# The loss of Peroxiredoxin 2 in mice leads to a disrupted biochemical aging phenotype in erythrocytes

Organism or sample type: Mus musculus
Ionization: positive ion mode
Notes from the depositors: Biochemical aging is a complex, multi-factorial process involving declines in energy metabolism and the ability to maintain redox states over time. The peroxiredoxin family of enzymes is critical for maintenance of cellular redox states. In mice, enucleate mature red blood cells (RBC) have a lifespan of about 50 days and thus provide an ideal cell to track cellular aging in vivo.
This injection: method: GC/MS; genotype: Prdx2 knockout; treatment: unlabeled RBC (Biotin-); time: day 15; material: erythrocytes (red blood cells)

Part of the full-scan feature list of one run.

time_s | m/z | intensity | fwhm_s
732 | 85.2 | 7.1e4 | 2
732 | 142.2 | 1.2e5 | 1
732 | 193.1 | 7.4e4 | 1
732 | 200.9 | 6.5e4 | 1
733 | 74.5 | 1.3e5 | 2
734 | 145.9 | 7.4e4 | 2
734 | 281.1 | 1.2e5 | 7
734 | 206.1 | 7.4e4 | 2
735 | 221.2 | 8.2e4 | 1
735 | 209.2 | 1.1e5 | 3
735 | 299.0 | 8.7e4 | 3
735 | 282.3 | 7.3e4 | 1
736 | 74.4 | 1.0e5 | 1
737 | 146.7 | 1.4e5 | 2
738 | 299.2 | 9.0e4 | 3
738 | 191.3 | 6.4e4 | 1
739 | 95.2 | 7.8e4 | 1
741 | 281.6 | 7.7e4 | 2
742 | 217.0 | 9.0e4 | 2
742 | 203.1 | 8.3e4 | 1
742 | 280.5 | 6.6e4 | 2
742 | 131.1 | 7.0e4 | 2
742 | 148.2 | 6.7e4 | 2
742 | 72.3 | 1.1e5 | 8
742 | 191.0 | 8.1e4 | 3
742 | 146.8 | 1.9e5 | 2
743 | 77.0 | 8.7e4 | 4
743 | 146.4 | 8.4e4 | 1
744 | 96.0 | 1.0e5 | 3
744 | 123.2 | 8.2e4 | 1
744 | 101.0 | 1.3e5 | 1
744 | 129.1 | 8.0e4 | 1
745 | 117.1 | 1.5e5 | 1
745 | 76.5 | 6.5e4 | 4
745 | 280.5 | 6.3e4 | 1
745 | 131.2 | 6.3e4 | 1
745 | 133.1 | 3.1e5 | 1
745 | 55.2 | 3.1e5 | 1
745 | 105.1 | 3.0e5 | 1
745 | 104.2 | 2.4e5 | 1
